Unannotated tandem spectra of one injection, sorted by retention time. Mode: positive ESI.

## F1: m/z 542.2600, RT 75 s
strong (>30%): 435.1648 467.1912 389.2031 333.1396 497.2014 371.1926 411.1270 379.1008 434.1616 332.1379
medium (5-30%): 331.1344 388.2003 378.0992 410.1255

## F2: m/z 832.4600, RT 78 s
strong (>30%): 517.2858 355.1454
medium (5-30%): 815.0229 356.1404 281.0347 657.4109
weak (<5%): 503.2668 221.0197 518.2028 511.5928 429.1423 693.7736 340.9944 577.2767

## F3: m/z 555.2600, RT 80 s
strong (>30%): 497.2482 496.3071
medium (5-30%): 495.2414 537.2664
weak (<5%): 546.9861 523.3260 499.3024 433.4242 498.0636 421.1411

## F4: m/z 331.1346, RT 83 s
strong (>30%): 275.0795 253.0074 175.0219 255.0796 231.0540
medium (5-30%): 313.1941 176.9854 181.0460 227.1180
weak (<5%): 295.2493 101.1357 301.2418 289.1665 276.2145

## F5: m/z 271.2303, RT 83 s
strong (>30%): 231.9246 168.0076 230.1436 253.1646 98.9764 217.1453 167.1085 253.1945 215.0522 97.1018 247.1317 135.1188 149.9117 145.0619

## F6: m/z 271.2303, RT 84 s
strong (>30%): 253.1975
medium (5-30%): 199.1983 239.2297 243.1222 254.0718 229.1744 244.2495 225.1891 200.1253 187.2191 141.1861 201.2436 230.0899 257.1394

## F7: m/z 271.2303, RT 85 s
strong (>30%): 253.2549 239.1516
medium (5-30%): 199.2045 254.2711 235.2245 201.1704 229.1722 211.0948 215.2315 197.1779 217.1744 141.1865
weak (<5%): 171.0816 183.0997

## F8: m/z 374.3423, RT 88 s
strong (>30%): 329.1553 311.2571
medium (5-30%): 282.9480 342.2566 239.1505 318.3594 301.1922 357.2053 358.2162 328.3600
weak (<5%): 319.3692 261.2588 241.2663 293.2169

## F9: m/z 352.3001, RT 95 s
strong (>30%): 294.2217
medium (5-30%): 334.2375 335.2863 289.1439 307.1497
weak (<5%): 290.3405 320.1938 292.1912 295.0864 317.0839

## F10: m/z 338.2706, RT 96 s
strong (>30%): 320.2328 321.2661 293.2267
medium (5-30%): 329.0702 303.2928 306.1387 322.2043 278.2953 276.2737 277.2981 279.1641 275.2214 257.1150 305.0760

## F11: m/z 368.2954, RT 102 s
strong (>30%): 198.1144 350.1996
medium (5-30%): 290.1779 338.2701 142.0513 318.1733
weak (<5%): 262.1843 336.1832 234.1152 236.1674 169.0867 308.1892 247.1731 176.1094

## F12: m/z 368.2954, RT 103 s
strong (>30%): 350.1967 198.0498
medium (5-30%): 338.3535 290.1801 351.2025 181.1532 327.1943 336.1714
weak (<5%): 332.3777 323.2119 368.2993 318.2593 340.0357 310.1636

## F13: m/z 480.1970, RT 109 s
strong (>30%): 463.1831 451.1474
medium (5-30%): 424.1555 462.2967 369.2305
weak (<5%): 425.1548 433.1210 395.0639 464.1422 407.0732 435.2554 393.2433

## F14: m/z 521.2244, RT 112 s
strong (>30%): 504.2910
medium (5-30%): 463.2011 503.4138 505.3337
weak (<5%): 448.3623 485.6902 476.4557 502.2634 486.4607

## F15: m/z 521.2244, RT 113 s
strong (>30%): 504.3490 463.1914
medium (5-30%): 503.1934
weak (<5%): 486.2270 476.4182 448.3948 458.3765

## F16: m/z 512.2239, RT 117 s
strong (>30%): 495.3146 494.4531 467.2628
medium (5-30%): 493.5277 503.2970 449.3450 504.0049 440.2809 480.3992 298.3529 370.4004 506.2102 461.1504 451.1122

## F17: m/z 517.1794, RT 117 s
strong (>30%): 517.1786
medium (5-30%): 409.1795 455.1409
weak (<5%): 487.1675

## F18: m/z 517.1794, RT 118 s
strong (>30%): 455.1431 487.2939 409.2017
medium (5-30%): 456.2415 410.2144 488.2745 499.5932 500.4031 485.3727 461.2719 471.3705
weak (<5%): 496.0161 507.3595 482.0695

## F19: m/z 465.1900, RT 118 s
strong (>30%): 433.1585 331.1339 387.1969 377.0953
medium (5-30%): 409.1152 369.1867 117.0112 321.0324 408.1095
weak (<5%): 313.1234 447.1740 181.0277 259.0155 277.0153

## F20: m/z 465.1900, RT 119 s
strong (>30%): 433.1712 387.2121 409.1431
medium (5-30%): 408.1940 331.1559
weak (<5%): 436.2123 258.9952 377.0636 447.2562

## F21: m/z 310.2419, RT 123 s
strong (>30%): 292.2407 293.1923
medium (5-30%): 278.3103 275.1736 265.2838
weak (<5%): 209.2034 274.2655 257.2049 170.1160 138.1588

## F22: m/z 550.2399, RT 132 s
strong (>30%): 463.1416
medium (5-30%): 505.3139 494.3661 532.3120 533.1998 541.0397 469.2803 449.2983
weak (<5%): 506.3689 542.0662 517.9300 448.2299 508.2295 451.7098

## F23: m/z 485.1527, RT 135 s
strong (>30%): 455.1270
medium (5-30%): 467.3225 456.2195 468.1420 427.3521 453.2338
weak (<5%): 439.3571 476.5328 429.1274 353.2039 251.1764 373.2829 391.2399 422.2340

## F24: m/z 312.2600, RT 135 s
strong (>30%): 277.2189 294.2448 295.2300
medium (5-30%): 312.2560 258.1810 259.2076 240.1688 253.8936 123.1180 215.1669
weak (<5%): 271.2315 269.1442 115.9448 144.0038

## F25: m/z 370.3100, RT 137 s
strong (>30%): 361.9679 334.2387 138.9941 328.0846 181.0294 330.9193 188.8304
medium (5-30%): 355.0393 178.1323 137.1746

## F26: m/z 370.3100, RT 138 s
strong (>30%): 325.2687 352.2275 293.1096 314.1486 307.2877 253.0163 312.1976
medium (5-30%): 353.2804 197.0565 329.0592 338.1645 327.0253 247.1101 334.3953

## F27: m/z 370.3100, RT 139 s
strong (>30%): 293.1263 325.2150 253.1111
medium (5-30%): 312.3343 352.2374 329.1345 353.1765 314.1546 307.1047 327.1864 334.1998 355.1472 247.1379 197.1098

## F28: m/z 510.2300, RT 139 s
strong (>30%): 465.1748 409.1114
medium (5-30%): 478.1528 464.1734 408.1136
weak (<5%): 405.1955 404.0610 407.1040 430.3407 200.2301 166.0183 164.8637 475.2963 157.9184

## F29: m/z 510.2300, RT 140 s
strong (>30%): 465.2176
medium (5-30%): 464.1800 478.2947 492.1667
weak (<5%): 493.3093 448.1816 446.7180 466.0913 501.5532 454.1428

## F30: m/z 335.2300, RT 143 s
strong (>30%): 317.2625
medium (5-30%): 121.0296 149.0248 241.0536 179.0033 192.0481
weak (<5%): 180.1692 151.0056 208.8660 156.8417

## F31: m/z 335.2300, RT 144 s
strong (>30%): 317.2789 205.1485
medium (5-30%): 149.0047 318.3393 303.0940 223.0644 263.1936 319.3881 289.2668 290.2708 326.7735 113.1394 293.1295 272.2300

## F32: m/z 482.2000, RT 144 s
strong (>30%): 426.1192 140.1449 452.1761 453.1753 425.1147 419.2446 396.1122 370.1873
medium (5-30%): 434.1595 420.9453 92.9987 363.3246 425.2368 91.9195

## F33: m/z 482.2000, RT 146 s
strong (>30%): 465.1841 464.5381
medium (5-30%): 426.2269 452.2048 419.2542 453.1278 396.0931 342.2769 425.2244
weak (<5%): 424.4872 140.1451 473.0987 470.7454 437.2695

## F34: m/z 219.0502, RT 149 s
strong (>30%): 140.9217 201.0564
medium (5-30%): 191.0753 121.1119 159.0689 149.1778 163.1196 190.1734 173.0881 175.0085 187.2160 89.1195
weak (<5%): 145.0071 118.9211

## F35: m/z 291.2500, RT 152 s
strong (>30%): 273.1770 274.1975 263.2119
medium (5-30%): 245.1782 117.0737 235.2069 227.1239 151.0923 221.1403 249.1956 275.0866 247.1505 259.2479 203.1514

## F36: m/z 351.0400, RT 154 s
strong (>30%): 321.0254 177.0053
medium (5-30%): 333.2979 146.9678 319.2794 291.1199 83.1171 239.1306 175.0277
weak (<5%): 241.1450 290.1915 257.1125 165.1355 334.2705

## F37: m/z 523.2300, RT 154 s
strong (>30%): 407.1064 108.0455
medium (5-30%): 463.1705 351.0424
weak (<5%): 108.1480 385.3990 275.0152 293.0914 396.3904 212.1078 440.2819 134.9866 243.9799 410.4110

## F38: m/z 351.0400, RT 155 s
strong (>30%): 320.9789 176.9737
medium (5-30%): 333.1990 146.9519 291.1022 319.1107 257.0133 332.2531
weak (<5%): 290.2227 305.3068 323.2219 239.0755 175.1302 240.9789

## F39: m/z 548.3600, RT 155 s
strong (>30%): 548.3558 447.2337 503.2972
medium (5-30%): 391.1703 521.3082 465.2462 375.1744 431.2390 409.1809
weak (<5%): 325.3645 294.0096 100.9327 424.3603 309.2791

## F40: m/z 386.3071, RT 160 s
strong (>30%): 323.2385 276.2195
medium (5-30%): 341.3697 305.1568 255.2325 369.2097 292.2330 368.2601 331.1667
weak (<5%): 287.2195 281.2168 354.2458 339.3429 275.3415

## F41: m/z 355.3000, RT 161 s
strong (>30%): 292.1975 310.2891
medium (5-30%): 337.2580 266.9694 255.1097 276.2203 199.1329 338.3607 299.1429
weak (<5%): 323.1918 268.1013 325.2146 257.2640 103.0933

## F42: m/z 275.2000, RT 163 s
strong (>30%): 247.1702 257.1027
medium (5-30%): 239.2548 179.1042 177.0127 229.1712 245.1436 258.1827 159.1290 215.1924 163.0504
weak (<5%): 240.1551 127.0834 175.0954

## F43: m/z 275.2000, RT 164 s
strong (>30%): 257.1204 247.1980
medium (5-30%): 179.1572 159.0714 177.0935 229.2657 239.1861 258.2289 191.1629 175.1597 245.1251 163.0821 127.1575
weak (<5%): 133.0234

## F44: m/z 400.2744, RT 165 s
strong (>30%): 300.0650 323.0868 355.2784 382.2462 337.3231 368.2130 299.1436
medium (5-30%): 199.0971 313.2257 383.2037 267.0559 350.1743 319.3409 311.1664

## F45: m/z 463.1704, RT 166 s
strong (>30%): 407.1065 463.1694
medium (5-30%): 275.0110 351.0430
weak (<5%): 377.0954 147.1183 177.0330

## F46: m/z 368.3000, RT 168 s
strong (>30%): 198.1145 350.1997
medium (5-30%): 290.1781 332.2227 142.0513 368.3040
weak (<5%): 336.1815 337.0133 140.9645 219.1688 104.0168

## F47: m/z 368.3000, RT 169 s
strong (>30%): 350.1825 198.1780 351.2665
medium (5-30%): 323.2681 327.1290 290.1627 332.2816 336.2453 305.2044 292.2914 310.1258
weak (<5%): 142.1596 333.2172 340.3078

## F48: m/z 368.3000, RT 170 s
strong (>30%): 350.1892 198.1776
medium (5-30%): 351.2314 323.2807 327.1624 290.0107 332.3566 310.2431 281.2126 336.2361 267.2058
weak (<5%): 309.1394 292.3052 234.1603

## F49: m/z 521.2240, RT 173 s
strong (>30%): 504.3644 503.4091
medium (5-30%): 463.2351 489.2972 513.7551 445.4733 476.2176 415.1678 353.2844 458.5318
weak (<5%): 266.2569 449.5302 165.0637 265.0950

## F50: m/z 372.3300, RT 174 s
strong (>30%): 327.1499 356.1728 355.2317 354.2799
medium (5-30%): 309.2445 260.1250 129.0578 323.2911 295.1939 340.1843 291.0604 259.1308 263.2033 241.1416

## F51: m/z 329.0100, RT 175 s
strong (>30%): 98.9854 116.0542 329.0092
medium (5-30%): 174.9942 176.9911 299.9699
weak (<5%): 118.0499 253.0004 268.2657 187.0778

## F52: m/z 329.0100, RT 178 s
strong (>30%): 252.9783 251.0063
medium (5-30%): 311.1776 174.9843 319.9844 177.0653
weak (<5%): 269.2406 312.2205 268.3001 293.2477 297.2311 187.1169 257.2089

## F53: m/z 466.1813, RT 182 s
strong (>30%): 466.1781 410.1145 277.0144
medium (5-30%): 409.1122 278.0179 354.0525 434.1584 335.1067 459.1671 190.2382 239.2301 442.0833 429.7352 90.9263

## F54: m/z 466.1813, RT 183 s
strong (>30%): 449.0729 410.1189
medium (5-30%): 409.1035
weak (<5%): 434.2917 421.4272 449.9614 408.1949

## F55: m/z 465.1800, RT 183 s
strong (>30%): 409.1118 465.1748
medium (5-30%): 277.0153 408.1092 276.0143 275.0107 353.0484 352.0467
weak (<5%): 433.1603 147.1184 407.1008 331.1313 148.1218 379.1019

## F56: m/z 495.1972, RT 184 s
strong (>30%): 433.1582 331.1339 387.1968 465.1831 377.0944 369.1866 409.1204
medium (5-30%): 181.0278 119.0869 313.1216 466.1891 434.1584 179.0485
weak (<5%): 127.0163

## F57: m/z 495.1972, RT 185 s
strong (>30%): 465.2249
medium (5-30%): 463.1059 409.1151 477.1121 433.2365 466.3358 439.1770 387.2441
weak (<5%): 464.2118 369.2433 450.2608 377.1502 478.2119

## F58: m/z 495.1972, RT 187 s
strong (>30%): 465.1942
medium (5-30%): 463.2543 477.1759 409.1890 466.1915 433.2319 439.1589 464.3661
weak (<5%): 387.2582 369.2656 450.3862 451.2724

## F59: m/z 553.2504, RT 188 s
strong (>30%): 495.1211 535.2049
medium (5-30%): 536.0818 521.2696 541.4642 466.4259 494.2493 543.8563 490.2796 518.4492 367.9365 485.1364 275.1507 525.5065

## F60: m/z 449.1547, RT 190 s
strong (>30%): 393.0903 337.0269
medium (5-30%): 449.1532 260.9952
weak (<5%): 147.1187 109.0772

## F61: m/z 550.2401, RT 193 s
strong (>30%): 533.2888 532.3490 487.3022 506.3073 508.1477
medium (5-30%): 541.4093 221.0806 463.2786 502.4159 451.2063 492.1446 350.2763 495.0503 443.1909

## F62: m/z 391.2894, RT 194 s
strong (>30%): 279.1391 148.9797
medium (5-30%): 166.9974 261.1195 345.2856 373.3549 346.2982 359.3287
weak (<5%): 374.2854 342.1641 355.1424 319.2592 382.7912 363.2519

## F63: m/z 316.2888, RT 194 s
strong (>30%): 256.0994 284.0948
medium (5-30%): 226.0890 298.2174
weak (<5%): 300.2354 153.0854 305.0826 169.2116 174.9247 211.1644

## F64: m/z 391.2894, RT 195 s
strong (>30%): 148.9786 279.0748 113.1120
medium (5-30%): 345.2486 167.0648 373.3320 261.1990 359.2832 346.2549 374.2899 333.1976 382.9913
weak (<5%): 328.2008 355.1715

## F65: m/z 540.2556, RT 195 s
strong (>30%): 463.1689 495.1943 477.1843 407.1057 465.1850 433.1584
medium (5-30%): 387.1973 409.1216 369.1860 377.0945 201.1045 331.1332 439.1347
weak (<5%): 108.0454

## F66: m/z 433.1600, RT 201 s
strong (>30%): 377.1240 321.0170
medium (5-30%): 279.0710 245.0010 223.0106 215.1170 322.8985 415.2828 378.0009 335.2253 388.2550
weak (<5%): 416.2782 401.2130 387.3088

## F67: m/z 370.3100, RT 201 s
strong (>30%): 138.9945 361.9653 328.0851 195.0375 334.2371
medium (5-30%): 330.9185 232.1984 297.0462

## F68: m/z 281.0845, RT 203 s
strong (>30%): 239.1302
medium (5-30%): 245.0985 263.1089 163.1132 193.0661 264.2068 147.0458 121.0662
weak (<5%): 219.0826 109.1027 95.0863 249.1149 121.1017 165.0919

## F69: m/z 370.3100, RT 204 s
strong (>30%): 352.2523 353.2474 325.2480 307.1862
medium (5-30%): 334.2563 355.1509 324.3628 335.2706 328.0899 293.2040 311.1568 343.2982 312.3499 197.0428

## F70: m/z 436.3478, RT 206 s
strong (>30%): 98.9853
medium (5-30%): 210.9537 212.9485 149.0248
weak (<5%): 183.0434 208.9520 185.0154 354.4258 348.7760 287.2115 133.9638 145.1578 196.0537

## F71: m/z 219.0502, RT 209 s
strong (>30%): 141.0240 201.0929 145.0771
medium (5-30%): 191.1117 149.0655 163.2116 121.1480 137.1142 190.2205
weak (<5%): 177.1185 173.1098 181.1999 192.1672 133.0155

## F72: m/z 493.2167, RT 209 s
strong (>30%): 463.2059 369.1865 407.1428 493.2164
medium (5-30%): 313.1230 437.1534 181.0279 177.0695 283.1120
weak (<5%): 387.1971 125.0375 147.0585 331.1344

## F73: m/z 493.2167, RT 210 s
strong (>30%): 463.2328
medium (5-30%): 407.1316 437.1377 369.1355
weak (<5%): 464.2522 448.3279 475.4005

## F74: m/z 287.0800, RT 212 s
strong (>30%): 177.0695 287.0842
medium (5-30%): 97.0061
weak (<5%): 116.0541 160.9781 111.0218 224.9682 125.0013 98.9854

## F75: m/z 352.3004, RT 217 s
strong (>30%): 294.2717 334.2952 335.2639 289.2153
medium (5-30%): 307.1568 320.1999 292.1532 306.2343 315.7518 324.1797 343.3256 261.1405 330.7345 262.1614

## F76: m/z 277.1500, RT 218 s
strong (>30%): 245.1199 277.1466
medium (5-30%): 260.2126 249.2239 259.2085
weak (<5%): 149.1340 242.2009 135.1185

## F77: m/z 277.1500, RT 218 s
strong (>30%): 245.0787 260.1788
medium (5-30%): 259.1768 242.1585 249.1940
weak (<5%): 241.1689 165.1264 221.0896 203.0376 231.1887 135.1038 163.1460 162.1127 149.0625

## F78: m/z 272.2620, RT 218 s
strong (>30%): 116.9693
medium (5-30%): 254.2504 168.0086 258.0775 98.9763 255.0049 230.1411 237.2247 170.9090 255.1777 231.9247 189.7854
weak (<5%): 163.8250

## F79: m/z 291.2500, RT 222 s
strong (>30%): 274.1794 273.1907
medium (5-30%): 256.1980 151.0685 245.2198 263.2000 259.2471 291.2484 275.1453
weak (<5%): 153.0879 228.1878 220.8313 235.1643 255.2478

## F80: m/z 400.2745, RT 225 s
strong (>30%): 300.1288 368.3329 323.2210 382.2879 355.3563 299.1867 337.2424 383.1916
medium (5-30%): 267.1505 255.2068 225.2542 326.2956 338.1654 199.1399

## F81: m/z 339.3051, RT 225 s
strong (>30%): 183.1511 307.1209
medium (5-30%): 330.9255 279.2382 245.0244 123.1186 182.0841 237.2165 319.8767

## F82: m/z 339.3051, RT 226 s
strong (>30%): 276.3125 321.2302 322.3376 294.2990
medium (5-30%): 307.2150 183.2161 311.2593 303.2949 279.2599 277.0435 308.1958 265.2916 267.3180 309.2740

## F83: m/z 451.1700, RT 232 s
strong (>30%): 244.9623 395.1082
medium (5-30%): 198.9878 433.2103
weak (<5%): 387.2353 394.2005 415.1718 434.3239 245.7319

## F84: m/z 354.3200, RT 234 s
strong (>30%): 103.0658 337.2210 175.0462 336.2077 266.9271
medium (5-30%): 309.1651 291.1771 319.3178 326.2494
weak (<5%): 293.1653 285.0711 322.2400 282.3309 327.2877

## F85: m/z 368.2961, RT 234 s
strong (>30%): 198.1143 350.1970
medium (5-30%): 254.2532 94.0079 364.7494 111.0381 173.8298

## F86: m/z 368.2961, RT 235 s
strong (>30%): 350.3032 323.2686 327.0786 351.2662 310.1501 305.2177 332.2421 322.2435
medium (5-30%): 336.2085 352.1553 346.4140 333.3033 309.0976 311.7013

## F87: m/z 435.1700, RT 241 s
strong (>30%): 379.0638 378.0801 322.9533
medium (5-30%): 320.9820 321.9759 281.0230 280.0215 228.9496 417.3430 377.1038 279.1346 244.9596 324.9257 217.2205

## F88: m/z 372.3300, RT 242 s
strong (>30%): 356.1213 327.2613 355.2341
medium (5-30%): 309.2943 260.1813 354.2813 129.0519 259.2845 314.1440 326.2014 323.2428 147.1212 291.3543 341.2449

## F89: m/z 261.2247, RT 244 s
strong (>30%): 243.1773
medium (5-30%): 163.1122 149.0850 177.1822 161.1677 135.1249 201.2154 121.1431
weak (<5%): 233.2706 173.1523 179.0689 244.0522 215.1381 191.1069

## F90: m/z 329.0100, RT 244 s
strong (>30%): 98.9853 116.0541 329.0088
medium (5-30%): 174.9940 176.9910
weak (<5%): 245.1160 118.0496 252.9993

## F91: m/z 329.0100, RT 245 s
strong (>30%): 252.9222 250.9850
medium (5-30%): 311.2549 174.9419 297.2246 320.3304
weak (<5%): 312.2234 176.9586 250.2676 268.3097 269.1793 284.1599 273.0854

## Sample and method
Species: Mus musculus
MS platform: LTQ Orbitrap Velos
Preparation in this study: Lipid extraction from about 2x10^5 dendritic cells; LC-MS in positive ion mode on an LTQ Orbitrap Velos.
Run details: method: lipidomics, positive mode, LTQ Orbitrap Velos; treatment: mock inoculum; material: dendritic cells; time: 4 h
Dataset: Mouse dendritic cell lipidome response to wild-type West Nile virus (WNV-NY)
